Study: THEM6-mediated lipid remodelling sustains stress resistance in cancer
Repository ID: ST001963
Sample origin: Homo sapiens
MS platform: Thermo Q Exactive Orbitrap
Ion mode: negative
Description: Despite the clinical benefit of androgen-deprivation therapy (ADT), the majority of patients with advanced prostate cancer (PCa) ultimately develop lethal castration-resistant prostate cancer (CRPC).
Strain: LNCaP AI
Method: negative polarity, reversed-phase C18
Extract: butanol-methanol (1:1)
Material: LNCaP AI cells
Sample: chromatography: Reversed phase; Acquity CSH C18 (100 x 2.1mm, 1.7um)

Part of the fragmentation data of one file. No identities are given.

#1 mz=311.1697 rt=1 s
```
65.989, 1
98.100, 1
111.083, 1
182.776, 1
233.023, 1
264.785, 1
311.169, 100
```

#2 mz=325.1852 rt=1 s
```
65.766, 1
79.889, 1
80.742, 1
102.859, 1
108.448, 1
178.546, 2
325.185, 100
```

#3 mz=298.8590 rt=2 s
```
59.155, 71
70.433, 70
123.619, 90
132.621, 90
157.840, 96
163.829, 85
266.688, 100
```

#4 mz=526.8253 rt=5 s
```
294.851, 22
312.860, 100
330.870, 58
```

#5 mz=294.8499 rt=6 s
```
96.969, 100
127.123, 43
```

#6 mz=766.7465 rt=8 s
```
66.961, 22
67.080, 24
96.970, 28
153.905, 23
226.138, 24
251.054, 27
420.766, 26
436.790, 100
454.799, 49
468.844, 24
472.813, 55
488.248, 25
497.117, 34
514.530, 31
537.636, 26
539.710, 25
```

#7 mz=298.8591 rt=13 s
```
145.930, 94
169.897, 98
245.091, 89
298.856, 100
```

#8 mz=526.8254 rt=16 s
```
294.849, 20
312.825, 5
312.860, 100
330.870, 49
```

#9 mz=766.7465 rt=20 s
```
96.970, 71
194.947, 67
436.790, 100
454.802, 65
472.808, 44
712.966, 44
750.760, 46
```

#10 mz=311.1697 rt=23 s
```
53.047, 1
112.872, 1
165.947, 1
268.740, 1
311.169, 100
```

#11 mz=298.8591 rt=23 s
```
58.980, 77
86.088, 66
169.851, 76
186.876, 82
227.946, 100
```

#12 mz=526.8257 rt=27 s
```
294.850, 21
312.860, 100
330.870, 41
```

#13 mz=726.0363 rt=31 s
```
78.959, 7
198.919, 5
240.928, 6
282.038, 13
312.950, 5
401.998, 31
424.977, 15
444.008, 13
495.017, 4
585.047, 6
606.079, 6
628.059, 100
```

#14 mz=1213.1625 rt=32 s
```
158.925, 10
272.958, 13
282.040, 19
323.028, 8
362.005, 13
384.984, 32
402.995, 11
606.075, 100
```

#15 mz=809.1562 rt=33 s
```
78.959, 100
96.970, 17
158.926, 26
176.936, 17
201.089, 16
239.974, 16
272.957, 31
282.039, 15
304.846, 15
323.028, 15
369.949, 15
384.986, 68
385.084, 16
402.996, 24
490.833, 16
511.954, 18
526.106, 21
606.074, 33
624.817, 15
684.508, 18
700.163, 22
809.156, 60
```

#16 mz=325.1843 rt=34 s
```
92.928, 11
128.036, 8
146.046, 6
150.018, 6
168.028, 100
174.041, 5
196.023, 19
204.028, 8
248.018, 11
```

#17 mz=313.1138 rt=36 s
```
92.928, 91
102.957, 92
145.062, 16
176.910, 100
186.939, 14
244.898, 68
```

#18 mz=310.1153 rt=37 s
```
80.090, 4
89.025, 8
94.925, 6
102.957, 8
104.954, 93
105.957, 27
129.170, 5
130.050, 4
168.028, 100
174.059, 5
225.986, 66
241.960, 8
242.082, 8
252.085, 9
291.959, 9
```

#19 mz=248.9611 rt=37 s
```
112.986, 100
```

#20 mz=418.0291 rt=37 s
```
112.986, 20
128.035, 4
160.008, 11
181.990, 22
199.016, 9
214.048, 8
304.053, 35
316.052, 12
344.033, 4
350.041, 100
351.042, 4
372.022, 4
```

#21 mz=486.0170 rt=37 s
```
112.986, 45
180.973, 4
181.989, 9
266.880, 4
304.054, 14
316.053, 7
334.867, 11
350.041, 100
372.023, 12
418.030, 16
```

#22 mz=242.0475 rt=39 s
```
89.024, 5
100.968, 20
168.028, 7
168.043, 4
174.060, 100
242.047, 10
```

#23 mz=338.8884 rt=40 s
```
59.013, 35
135.066, 8
177.077, 7
186.939, 14
203.108, 8
221.118, 100
254.927, 4
```

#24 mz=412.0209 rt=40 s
```
176.911, 12
181.989, 10
212.117, 8
244.897, 40
260.893, 17
305.939, 7
310.871, 11
320.028, 16
328.059, 100
342.353, 6
366.014, 38
```

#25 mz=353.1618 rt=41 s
```
52.953, 5
55.006, 4
59.968, 4
78.959, 9
96.969, 13
112.986, 5
153.065, 5
198.917, 20
203.875, 5
217.087, 33
353.161, 100
```

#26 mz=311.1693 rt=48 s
```
53.461, 2
53.675, 2
57.803, 2
83.597, 2
89.889, 2
92.508, 2
101.747, 2
101.802, 2
118.445, 2
119.516, 2
127.304, 2
156.205, 2
311.169, 100
```

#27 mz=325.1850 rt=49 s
```
55.461, 2
57.138, 2
59.020, 2
62.974, 2
78.299, 2
110.760, 2
119.282, 2
192.670, 2
325.185, 100
```

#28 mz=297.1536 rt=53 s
```
78.958, 3
160.946, 2
165.970, 2
176.936, 20
198.255, 2
260.707, 2
297.153, 100
```

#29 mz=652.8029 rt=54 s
```
420.825, 29
438.835, 53
456.846, 100
```

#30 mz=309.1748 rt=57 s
```
96.960, 10
102.923, 1
237.967, 1
309.175, 100
```

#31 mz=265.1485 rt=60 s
```
96.960, 27
265.148, 100
```

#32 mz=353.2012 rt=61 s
```
78.959, 1
96.960, 10
96.969, 6
122.975, 1
198.918, 5
216.929, 3
316.840, 1
338.985, 1
340.380, 1
353.201, 100
```

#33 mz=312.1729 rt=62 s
```
70.925, 2
78.958, 3
89.928, 3
176.936, 5
201.114, 2
205.871, 2
312.172, 100
```

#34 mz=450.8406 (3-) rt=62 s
```
96.970, 17
99.696, 4
154.869, 4
167.971, 5
183.401, 5
198.918, 48
216.929, 100
316.840, 50
330.691, 5
334.850, 66
352.861, 20
353.201, 46
396.797, 19
414.809, 10
599.526, 6
673.093, 5
1022.601, 6
1100.781, 6
1347.290, 7
```

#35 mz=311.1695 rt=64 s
```
91.318, 1
183.012, 3
311.169, 100
```

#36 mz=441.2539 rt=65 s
```
80.022, 1
96.960, 8
204.942, 1
262.132, 1
311.058, 1
314.092, 1
441.253, 100
```

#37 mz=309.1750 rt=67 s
```
57.011, 2
96.960, 13
113.022, 2
300.913, 3
309.175, 100
```

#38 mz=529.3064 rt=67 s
```
60.984, 2
61.007, 2
96.960, 3
120.048, 2
224.030, 3
276.330, 2
394.686, 2
529.306, 100
```

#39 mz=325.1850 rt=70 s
```
183.012, 2
325.185, 100
```

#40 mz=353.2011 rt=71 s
```
78.959, 2
90.954, 2
96.960, 10
96.970, 17
114.887, 2
121.906, 2
141.932, 2
198.918, 18
208.100, 2
216.929, 8
265.088, 2
353.201, 100
```

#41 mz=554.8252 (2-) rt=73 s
```
91.324, 22
96.970, 13
135.571, 10
185.422, 10
198.916, 13
203.688, 11
207.949, 10
216.929, 39
244.620, 12
300.866, 25
303.267, 11
318.876, 46
336.889, 13
340.858, 14
360.515, 10
369.928, 10
402.813, 100
420.825, 76
438.836, 68
456.847, 43
468.415, 11
```

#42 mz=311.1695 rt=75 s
```
108.526, 1
122.720, 1
183.012, 2
255.974, 1
311.169, 100
```

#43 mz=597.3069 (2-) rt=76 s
```
95.258, 4
147.029, 4
152.996, 49
195.059, 4
241.012, 20
281.248, 35
315.048, 23
378.199, 5
379.810, 4
406.177, 4
496.096, 5
597.305, 100
802.693, 4
887.583, 4
```

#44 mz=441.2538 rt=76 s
```
54.052, 4
67.998, 5
79.094, 5
251.059, 6
369.388, 5
441.252, 100
```

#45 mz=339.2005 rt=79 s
```
61.050, 2
66.220, 3
71.349, 2
87.408, 2
89.800, 2
108.713, 2
135.538, 2
135.772, 2
183.012, 4
339.200, 100
```

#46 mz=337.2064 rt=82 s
```
78.959, 7
96.960, 10
96.970, 14
157.825, 1
180.907, 1
198.918, 10
216.929, 9
282.857, 1
300.866, 10
300.895, 1
318.874, 1
337.206, 100
```

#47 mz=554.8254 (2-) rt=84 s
```
79.250, 8
91.317, 26
96.969, 10
97.399, 8
122.459, 9
198.918, 22
216.929, 37
227.197, 9
247.098, 10
249.015, 9
300.868, 14
318.877, 51
336.887, 40
402.815, 72
418.979, 10
420.824, 100
438.835, 64
456.850, 13
```

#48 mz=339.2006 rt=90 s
```
66.884, 1
89.960, 1
162.029, 1
183.011, 1
243.285, 1
339.200, 100
```

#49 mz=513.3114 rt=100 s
```
96.960, 4
298.858, 4
316.870, 8
513.311, 100
```

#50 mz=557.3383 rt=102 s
```
50.898, 2
61.982, 2
96.960, 6
194.135, 3
221.793, 3
236.146, 3
248.869, 3
251.164, 3
557.338, 100
```

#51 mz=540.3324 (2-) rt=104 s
```
224.070, 4
255.207, 5
255.233, 100
480.310, 79
```

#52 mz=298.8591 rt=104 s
```
133.998, 100
225.944, 99
```

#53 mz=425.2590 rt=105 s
```
54.915, 3
96.960, 4
229.963, 4
260.261, 4
425.258, 100
```

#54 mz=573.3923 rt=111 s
```
288.293, 100
513.369, 48
```

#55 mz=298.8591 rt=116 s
```
95.925, 90
165.964, 100
279.807, 95
298.858, 96
```

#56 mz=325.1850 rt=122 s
```
144.995, 1
235.727, 1
243.130, 1
325.185, 100
```

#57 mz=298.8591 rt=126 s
```
50.066, 68
52.813, 68
72.350, 74
73.798, 96
90.381, 81
95.288, 83
130.360, 100
135.473, 93
143.550, 89
169.570, 92
```

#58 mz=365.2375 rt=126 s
```
96.960, 7
115.152, 2
130.959, 2
161.981, 2
201.097, 2
211.194, 2
231.851, 2
323.761, 2
365.237, 100
```

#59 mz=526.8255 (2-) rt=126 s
```
294.848, 12
312.860, 100
330.870, 59
466.329, 5
```

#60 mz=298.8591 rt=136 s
```
79.056, 80
183.896, 100
187.081, 82
272.026, 82
```
